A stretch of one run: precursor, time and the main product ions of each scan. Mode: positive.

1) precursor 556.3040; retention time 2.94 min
127.0065(24), 185.0772(100), 186.0847(40), 229.1369(12), 230.0781(42), 494.3008(7), 512.3116(54), 513.3143(19), 514.3254(26), 515.3239(7)

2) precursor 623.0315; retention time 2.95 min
393.9633(15), 413.9686(10), 415.9651(11), 455.9816(15), 475.9898(15), 477.9849(29), 540.0037(72), 541.0060(10), 558.0154(23), 623.0307(100)

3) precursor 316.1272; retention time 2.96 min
91.0229(17), 93.0391(25), 95.0552(88), 109.0725(44), 113.0321(10), 119.0580(38), 137.0706(100), 155.0832(14), 165.0680(19), 270.1919(11)

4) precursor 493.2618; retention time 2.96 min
86.0643(31), 154.1353(36), 189.0704(36), 202.1033(61), 231.0836(41), 248.1125(100), 249.1123(23), 289.1410(25), 335.1478(29), 408.1696(59)

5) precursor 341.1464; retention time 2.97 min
93.0389(11), 133.0758(12), 158.0925(10), 178.9946(11), 206.0753(11), 206.9906(37), 312.1798(10), 339.1264(13), 339.1662(22), 341.1469(100)

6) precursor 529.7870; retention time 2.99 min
86.0649(23), 129.0755(28), 143.0937(100), 169.0437(19), 171.0913(33), 218.1316(29), 245.0618(27), 269.1221(24), 313.1497(24), 527.2850(19)

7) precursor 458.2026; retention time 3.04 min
86.0649(40), 128.0807(100), 136.0497(17), 162.0320(35), 165.0323(14), 182.0602(17), 271.0570(23), 276.0831(18), 315.1229(13), 342.1353(12)

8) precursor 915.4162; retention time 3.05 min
276.0831(47), 326.1967(59), 336.1811(99), 354.1935(83), 489.2670(72), 497.2361(81), 515.2464(78), 629.2927(51), 716.3260(52), 734.3368(100)

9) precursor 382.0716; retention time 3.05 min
95.0276(21), 110.0419(44), 120.0530(28), 161.0377(16), 196.9800(40), 277.0232(77), 279.0223(29), 306.0521(100), 308.0488(27), 380.2204(19)

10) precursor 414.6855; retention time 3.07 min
86.0649(46), 128.0806(100), 134.0344(17), 136.0502(14), 156.0782(12), 162.0323(70), 165.0320(12), 182.0607(13), 271.0576(30), 315.1238(15)

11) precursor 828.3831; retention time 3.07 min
128.0804(33), 162.0321(52), 326.1964(73), 336.1810(100), 354.1933(58), 489.2652(36), 497.2357(80), 515.2474(58), 629.2936(47), 647.3041(66)

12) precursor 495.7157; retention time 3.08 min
86.0651(49), 128.0803(100), 156.0784(41), 162.0327(70), 271.0577(38), 294.0976(26), 308.1014(75), 315.1223(29), 326.1111(97), 332.1498(27)

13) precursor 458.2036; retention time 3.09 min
86.0652(100), 128.0820(59), 157.0797(60), 175.0963(70), 239.0728(69), 269.1328(70), 437.2680(62), 455.2234(65), 456.2089(90), 456.2928(79)

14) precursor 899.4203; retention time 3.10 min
336.1817(53), 354.1931(50), 489.2674(53), 497.2364(46), 515.2474(52), 629.2939(32), 700.3329(41), 718.3436(100), 719.3467(42), 899.4210(33)

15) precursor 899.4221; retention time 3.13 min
336.1822(48), 354.1930(55), 489.2672(56), 497.2371(42), 515.2475(57), 629.2936(31), 700.3326(40), 718.3431(100), 719.3468(42), 899.4215(30)

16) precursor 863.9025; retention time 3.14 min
326.1974(30), 336.1815(63), 354.1933(62), 489.2667(56), 497.2367(53), 515.2471(69), 629.2943(52), 647.3046(100), 648.3067(38), 718.3441(68)

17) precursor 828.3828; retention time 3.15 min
267.1562(24), 326.1974(41), 336.1816(82), 354.1931(63), 489.2674(37), 497.2353(72), 515.2469(61), 629.2929(53), 647.3041(100), 648.3050(40)

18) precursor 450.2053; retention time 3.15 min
86.0653(60), 128.0810(100), 134.0343(22), 136.0500(30), 162.0319(48), 165.0317(37), 182.0600(37), 271.0581(24), 276.0858(24), 332.1489(24)

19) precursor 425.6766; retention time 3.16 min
86.0652(67), 128.0805(100), 136.0505(26), 156.0777(25), 162.0331(55), 165.0319(23), 182.0597(30), 271.0557(29), 286.0948(28), 423.1928(37)

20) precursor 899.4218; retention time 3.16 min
276.0838(37), 326.1971(58), 336.1816(100), 354.1930(62), 489.2656(67), 497.2380(80), 515.2462(68), 700.3297(42), 718.3423(79), 719.3439(34)

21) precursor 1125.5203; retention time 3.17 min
245.0969(77), 334.1646(19), 354.1928(22), 489.2674(37), 533.2587(81), 534.2597(20), 668.3304(51), 881.4099(100), 882.4158(44), 1125.5225(34)

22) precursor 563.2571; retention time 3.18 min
86.0647(12), 128.0809(30), 136.0498(13), 156.0782(10), 158.0690(12), 186.0669(12), 245.0972(100), 246.0992(13), 289.1419(11), 349.1428(13)

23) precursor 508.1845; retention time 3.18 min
116.0427(100), 136.0501(54), 146.0356(14), 162.0325(19), 190.0668(13), 219.0581(30), 234.0836(18), 235.0908(14), 261.0731(38), 479.1508(16)

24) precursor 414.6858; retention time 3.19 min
86.0650(32), 128.0805(40), 136.0363(100), 162.0330(30), 165.0315(17), 182.0603(12), 271.0576(17), 280.0600(58), 282.0575(16), 412.2043(57)

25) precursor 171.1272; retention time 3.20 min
72.0109(100), 83.0534(26), 89.0397(18), 115.0257(2), 171.1271(18)

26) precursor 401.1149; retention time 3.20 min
114.0745(20), 196.9802(34), 211.9924(100), 213.9914(27), 283.0706(66), 285.0687(18), 308.0677(91), 310.0639(27), 325.0945(47), 386.2261(17)

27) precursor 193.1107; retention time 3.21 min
91.0225(40), 105.0417(84), 107.0216(38), 133.0739(41), 135.0186(55), 135.0629(92), 135.0898(36), 136.0738(100), 147.0551(44), 148.9982(52)

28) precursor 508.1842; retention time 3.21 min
70.0307(15), 86.0650(15), 116.0428(100), 120.0528(17), 136.0504(53), 219.0585(23), 261.0714(44), 297.1574(22), 493.2564(22), 506.2821(27)

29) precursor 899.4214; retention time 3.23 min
158.0694(56), 186.0667(52), 289.1415(40), 326.1966(59), 334.1653(57), 336.1813(70), 354.1927(70), 489.2673(69), 533.2583(100), 899.4204(91)

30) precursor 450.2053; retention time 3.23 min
86.0649(60), 128.0807(100), 136.0511(21), 141.0414(33), 156.0780(26), 158.0695(78), 182.0608(22), 186.0669(42), 202.1038(22), 271.0570(20)

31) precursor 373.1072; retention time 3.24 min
84.0491(15), 196.9804(56), 198.9779(15), 211.9929(29), 278.0439(100), 279.0472(13), 280.0415(33), 296.0558(27), 341.0794(89), 343.0770(26)

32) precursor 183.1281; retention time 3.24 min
69.0001(5), 72.0473(100), 73.0491(7), 91.0236(11), 123.0200(6), 128.0365(5), 136.9931(7), 145.0402(6), 155.0612(7), 169.0441(7)

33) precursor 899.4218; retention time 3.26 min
158.0689(52), 186.0671(62), 289.1418(54), 326.1973(71), 334.1673(60), 336.1803(70), 354.1931(75), 489.2677(98), 533.2592(100), 899.4214(85)

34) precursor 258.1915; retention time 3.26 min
88.0080(100), 98.0663(15), 105.0401(7), 116.0784(11), 119.0591(5), 137.0352(7), 144.0766(6), 147.0554(5), 212.1809(6), 256.1741(4)

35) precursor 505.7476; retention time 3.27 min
86.0659(71), 120.0536(49), 128.0806(57), 175.0972(60), 219.0856(49), 307.1458(51), 478.2379(59), 503.2325(100), 503.2763(71), 503.3423(65)

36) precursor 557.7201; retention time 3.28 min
70.0311(9), 136.0504(16), 162.0324(7), 215.1208(100), 216.1239(12), 219.0591(8), 235.0907(6), 261.0724(19), 291.0851(6), 479.1522(9)

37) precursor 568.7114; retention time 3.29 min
118.0375(13), 143.0206(21), 146.0352(25), 190.0663(39), 200.0509(17), 215.1211(100), 234.0830(32), 235.0912(17), 261.0724(54), 367.1967(13)

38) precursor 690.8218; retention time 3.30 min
128.0808(11), 136.0507(8), 215.1209(100), 216.1233(11), 261.0715(11), 291.0848(6), 479.1523(6), 518.2429(17), 519.2446(6), 608.1956(6)

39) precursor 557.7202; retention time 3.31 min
70.0312(9), 136.0504(16), 162.0326(8), 215.1209(100), 216.1239(12), 219.0588(8), 235.0907(6), 261.0724(21), 291.0852(5), 479.1525(9)

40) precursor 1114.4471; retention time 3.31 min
215.1210(100), 216.1247(12), 608.2000(7), 737.2447(8), 738.2481(4), 872.3176(3), 900.3123(27), 901.3152(13), 902.3203(4), 1114.4478(14)

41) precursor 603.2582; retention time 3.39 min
134.0014(24), 137.0705(37), 155.0825(25), 165.0683(24), 183.0805(23), 252.1086(20), 270.1189(63), 284.1361(100), 285.1390(22), 316.1099(26)

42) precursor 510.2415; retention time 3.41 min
86.0642(20), 128.0806(43), 200.0687(50), 217.1013(21), 222.0946(100), 372.2038(19), 495.2742(38), 507.2178(19), 507.2530(40), 508.2849(39)

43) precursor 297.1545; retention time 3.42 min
95.0551(25), 105.0407(30), 131.0594(20), 133.0765(18), 145.0755(17), 159.0957(17), 233.1388(17), 284.0550(32), 295.1728(24), 297.1540(100)

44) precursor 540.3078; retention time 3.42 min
127.0060(14), 153.0241(6), 185.0779(9), 419.2310(9), 437.2407(100), 438.2441(29), 439.2407(8), 496.3162(58), 497.3194(20), 498.3301(25)

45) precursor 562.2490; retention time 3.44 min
70.0314(6), 86.0650(6), 128.0805(26), 156.0787(8), 245.0972(100), 246.1004(13), 315.1221(7), 332.1502(6), 515.2458(5), 543.2180(5)

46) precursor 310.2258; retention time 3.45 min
95.0553(7), 119.0588(6), 131.0589(5), 138.1026(30), 150.1029(5), 264.1817(5), 264.2167(9), 292.2146(100), 293.2167(19), 310.2259(68)

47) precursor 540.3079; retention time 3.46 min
127.0059(10), 419.2302(10), 437.2411(100), 438.2434(27), 439.2418(7), 478.3054(5), 481.2310(5), 496.3157(52), 497.3201(18), 498.3245(7)

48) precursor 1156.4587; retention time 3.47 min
215.1210(100), 216.1243(12), 495.1842(4), 521.1646(7), 650.2109(8), 779.2556(9), 942.3228(24), 943.3253(11), 944.3297(4), 1156.4581(12)

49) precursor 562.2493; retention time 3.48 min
70.0313(12), 128.0804(21), 156.0795(11), 245.0971(100), 246.1003(12), 279.1414(8), 307.1388(8), 559.2644(11), 559.3214(10), 560.2903(11)

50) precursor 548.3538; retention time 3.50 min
110.0430(99), 164.0960(41), 199.1246(41), 209.1216(90), 237.1180(100), 318.1825(38), 336.1921(56), 421.2863(36), 449.2815(60), 548.3534(99)

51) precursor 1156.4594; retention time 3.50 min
203.0627(6), 215.1212(100), 216.1246(13), 245.0969(15), 291.0856(6), 521.1653(9), 650.2090(9), 779.2595(8), 942.3232(11), 943.3234(7)

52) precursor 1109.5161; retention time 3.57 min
245.0975(100), 246.1005(12), 515.2482(8), 629.2946(8), 700.3330(11), 701.3354(5), 708.3018(3), 863.3998(19), 864.4029(9), 1107.5100(14)

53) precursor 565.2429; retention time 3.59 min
86.0650(20), 110.0435(24), 128.0814(44), 156.0794(23), 245.0974(100), 449.2802(22), 534.3737(17), 562.3680(86), 563.2805(18), 563.3715(42)

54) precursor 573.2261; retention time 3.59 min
86.0652(30), 120.0530(31), 128.0809(70), 156.0780(22), 162.0685(22), 245.0970(100), 246.1011(22), 315.1216(18), 570.3116(22), 571.2983(30)

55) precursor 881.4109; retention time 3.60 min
267.1565(37), 315.1231(66), 332.1503(65), 354.1930(39), 360.1476(50), 489.2674(40), 515.2463(100), 629.2932(63), 700.3335(48), 881.4091(66)

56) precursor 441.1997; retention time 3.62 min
86.0648(73), 128.0811(100), 136.0500(19), 156.0780(32), 162.0311(30), 182.0606(24), 271.0578(21), 315.1233(18), 332.1500(23), 342.1349(26)

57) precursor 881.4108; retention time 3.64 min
315.1223(56), 332.1495(62), 354.1929(34), 360.1469(49), 489.2667(44), 497.2367(34), 515.2469(100), 629.2933(70), 700.3326(44), 881.4089(66)

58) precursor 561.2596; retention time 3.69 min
86.0649(7), 128.0808(21), 136.0505(7), 156.0785(10), 162.0535(16), 259.1140(100), 260.1172(15), 315.1224(11), 332.1506(8), 360.1460(7)

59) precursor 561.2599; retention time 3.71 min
86.0644(10), 128.0810(26), 147.0193(23), 156.0790(9), 162.0525(13), 259.1138(100), 260.1162(13), 315.1224(11), 332.1495(8), 559.3235(9)

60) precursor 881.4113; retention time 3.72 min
315.1232(82), 332.1486(74), 354.1924(40), 360.1464(60), 367.1527(38), 489.2652(51), 497.2358(44), 515.2471(100), 629.2928(77), 881.4106(51)

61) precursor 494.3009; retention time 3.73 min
194.0536(5), 464.2537(14), 478.2684(12), 479.2765(98), 480.2797(29), 481.2805(10), 491.2573(9), 492.2560(5), 492.3095(8), 494.3012(100)

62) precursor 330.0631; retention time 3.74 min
196.9802(48), 198.9780(16), 211.9929(20), 237.0142(8), 262.9958(60), 264.9934(17), 280.0219(15), 298.0352(100), 299.0372(12), 300.0323(29)

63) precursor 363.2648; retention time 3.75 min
227.0533(4), 255.0492(13), 259.0453(11), 273.0623(27), 274.0636(4), 283.0468(15), 301.0578(100), 302.0611(14), 304.0462(4), 319.0685(5)

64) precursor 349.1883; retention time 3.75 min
93.0391(21), 95.0545(28), 105.0410(22), 107.0575(21), 109.0726(20), 119.0588(29), 121.0730(20), 133.0731(20), 145.0764(29), 349.1888(100)

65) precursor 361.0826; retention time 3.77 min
227.0528(5), 255.0499(18), 259.0446(11), 273.0617(29), 274.0651(5), 283.0463(18), 301.0584(100), 302.0612(16), 304.0459(4), 319.0694(5)

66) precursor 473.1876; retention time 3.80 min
84.0491(49), 151.0993(22), 169.1117(100), 195.0928(67), 213.1047(21), 261.0620(22), 359.1874(21), 431.1757(18), 445.1898(19), 473.1882(54)

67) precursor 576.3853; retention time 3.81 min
110.0427(20), 131.0231(100), 227.1595(19), 263.1877(43), 287.0415(80), 353.2200(57), 369.1855(21), 387.2001(21), 573.3088(25), 576.3862(35)

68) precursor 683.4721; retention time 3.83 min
351.2047(19), 352.2080(4), 353.2206(100), 354.2241(22), 355.2269(3)

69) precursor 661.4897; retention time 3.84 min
109.0728(15), 149.1085(8), 155.0833(100), 156.0866(12), 173.0956(69), 195.1184(23), 213.1309(9), 277.2026(51), 278.2061(10), 295.2144(34)

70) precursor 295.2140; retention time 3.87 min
91.0235(55), 93.0395(89), 105.0399(100), 107.0570(50), 119.0588(68), 131.0588(50), 133.0758(60), 147.0927(48), 159.0937(44), 185.1117(41)

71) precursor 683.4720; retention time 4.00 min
349.1879(2), 350.1919(2), 351.2043(10), 352.2082(2), 353.2204(100), 354.2238(23), 355.2267(3)

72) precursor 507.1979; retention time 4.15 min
119.0220(9), 137.0349(10), 147.0196(100), 148.0228(7), 151.0501(5), 189.0709(15), 201.0731(9), 219.0834(60), 220.0876(9), 505.2766(5)

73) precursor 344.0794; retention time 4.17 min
196.9802(53), 197.9837(5), 198.9783(12), 212.9767(7), 266.0432(57), 267.0461(7), 268.0410(15), 312.0514(100), 313.0551(13), 314.0494(28)

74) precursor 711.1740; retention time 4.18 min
115.0110(17), 213.0209(100), 214.0245(9), 333.1967(5), 353.2195(6), 367.2363(35), 368.2404(9), 397.2849(5), 425.1165(21), 426.1219(9)

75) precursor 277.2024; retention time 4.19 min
79.0211(10), 93.0390(13), 105.0414(12), 119.0582(13), 131.0588(9), 133.0751(10), 147.0924(11), 257.2498(15), 274.2601(14), 275.2635(100)

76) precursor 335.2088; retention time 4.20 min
107.0568(3), 131.0581(3), 135.0911(3), 145.0762(3), 159.0925(3), 199.1276(4), 332.2848(29), 333.1923(5), 333.2881(100), 335.2092(4)

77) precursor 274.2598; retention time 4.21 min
70.0313(3), 88.0449(10), 102.0620(5), 105.0413(2), 106.0577(10), 212.2204(2), 230.2311(4), 256.2487(19), 257.2513(3), 274.2600(100)

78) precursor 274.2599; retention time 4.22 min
70.0310(3), 88.0445(10), 91.0230(3), 102.0616(4), 105.0411(3), 106.0572(9), 133.0744(3), 230.2290(3), 256.2481(15), 274.2600(100)

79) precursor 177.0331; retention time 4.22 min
65.0043(14), 93.0025(16), 105.0413(4), 107.0570(3), 111.0163(2), 119.0582(2), 121.0034(51), 122.0059(4), 148.9986(100), 150.0033(11)

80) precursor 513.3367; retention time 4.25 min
453.3137(44), 454.3173(12), 455.3193(2), 469.2804(2), 513.3367(100)

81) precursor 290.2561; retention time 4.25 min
88.0444(17), 91.0233(4), 105.0417(4), 107.0205(4), 118.0583(8), 133.0754(3), 242.2315(100), 243.2343(13), 272.2454(5), 290.2557(36)

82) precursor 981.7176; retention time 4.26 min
341.2747(21), 359.2857(70), 360.2900(20), 377.2975(100), 378.3026(22), 395.3094(33), 455.3315(21), 513.3376(60), 529.3030(35), 635.3500(24)

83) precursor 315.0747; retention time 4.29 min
109.0719(3), 121.0742(2), 137.0356(3), 167.9829(9), 272.0540(10), 273.0580(3), 299.0410(7), 300.0506(98), 301.0546(17), 315.0749(100)

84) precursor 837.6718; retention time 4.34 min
335.2071(20), 347.2852(100), 348.2882(27), 365.2972(92), 366.3009(26), 383.3064(42), 441.3140(20), 453.3162(36), 575.5038(40), 576.5070(18)

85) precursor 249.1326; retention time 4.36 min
91.0239(10), 95.0560(9), 105.0419(10), 137.0341(19), 137.0724(15), 151.0141(12), 217.0678(71), 218.0757(100), 219.0791(10), 247.1170(67)

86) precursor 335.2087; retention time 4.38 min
107.0565(7), 109.0727(6), 119.0584(6), 121.0747(7), 133.0745(6), 145.0767(5), 147.0205(5), 147.0928(5), 333.1926(6), 335.2087(100)

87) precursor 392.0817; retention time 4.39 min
120.0535(38), 130.0390(10), 184.9795(10), 196.9805(34), 198.9780(9), 216.0472(10), 314.0471(25), 360.0541(100), 361.0576(18), 362.0510(31)

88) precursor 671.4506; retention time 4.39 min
185.0773(16), 329.1616(17), 333.1925(20), 335.2084(100), 336.2129(20), 343.2155(9), 357.1943(21), 361.1901(11), 628.4153(8), 669.3932(7)

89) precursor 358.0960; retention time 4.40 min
84.0494(7), 86.0648(9), 196.9804(55), 198.9778(15), 211.9924(7), 280.0598(43), 282.0580(13), 326.0679(100), 327.0713(14), 328.0654(28)

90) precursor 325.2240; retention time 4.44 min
81.0376(11), 93.0403(14), 105.0398(10), 119.0573(13), 121.0742(13), 147.0938(22), 196.9806(100), 198.9787(13), 212.9775(10), 280.0579(14)

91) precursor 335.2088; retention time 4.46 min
95.0556(15), 107.0582(16), 119.0579(16), 145.0767(21), 147.0920(18), 159.0931(16), 199.1283(17), 273.2075(14), 333.1938(16), 335.2086(100)

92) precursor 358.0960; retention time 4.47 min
164.0493(7), 196.9809(55), 198.9778(9), 280.0595(24), 282.0555(7), 312.1842(12), 326.0681(100), 327.0725(16), 328.0664(27), 329.0560(8)

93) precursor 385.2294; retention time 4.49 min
109.0729(7), 131.0592(8), 133.0756(14), 145.0769(100), 146.0805(12), 174.9941(23), 252.1722(7), 331.1194(9), 343.2127(7), 385.2288(31)

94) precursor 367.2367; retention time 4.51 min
95.0539(4), 105.0421(5), 121.0737(9), 133.0740(4), 145.0775(5), 147.0931(6), 211.0733(5), 365.1918(5), 365.2210(18), 367.2377(100)

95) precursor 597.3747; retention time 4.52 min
159.0689(73), 171.1277(26), 184.0529(56), 185.1447(39), 199.1245(43), 213.1418(48), 258.1459(59), 286.1418(100), 312.2159(31), 385.2152(49)

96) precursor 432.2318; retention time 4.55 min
91.0235(4), 107.0568(27), 111.0156(4), 119.0582(100), 120.0615(10), 129.0282(6), 133.0388(3), 135.0549(71), 136.0581(8), 147.0409(3)

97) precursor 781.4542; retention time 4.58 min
184.0526(6), 331.1773(9), 335.2095(6), 363.2067(5), 367.2373(34), 368.2408(5), 437.1879(100), 438.1909(25), 439.1970(8), 599.4991(4)

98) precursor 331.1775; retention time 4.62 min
271.0477(2), 286.0707(29), 287.0739(6), 314.0671(100), 315.0705(16), 316.0738(2), 329.0910(92), 331.1772(4)

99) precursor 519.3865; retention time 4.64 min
86.0651(4), 104.0780(24), 124.9730(6), 133.0757(4), 147.0924(5), 184.0528(100), 185.0558(5), 337.2633(4), 387.3177(10), 500.3087(4)

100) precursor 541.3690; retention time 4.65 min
104.0775(5), 184.0526(12), 481.2272(6), 481.3459(42), 482.2334(2), 482.3508(10), 483.3476(2), 539.3002(2), 539.3517(5), 541.3685(100)

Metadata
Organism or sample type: Atheniella aurantiidisca
Mass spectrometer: impact HD
Setting: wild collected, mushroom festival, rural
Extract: methanol
Material: mushroom fruiting body tissue
Dataset: Mount Pisgah Mushrooms 2019 Samples
MassIVE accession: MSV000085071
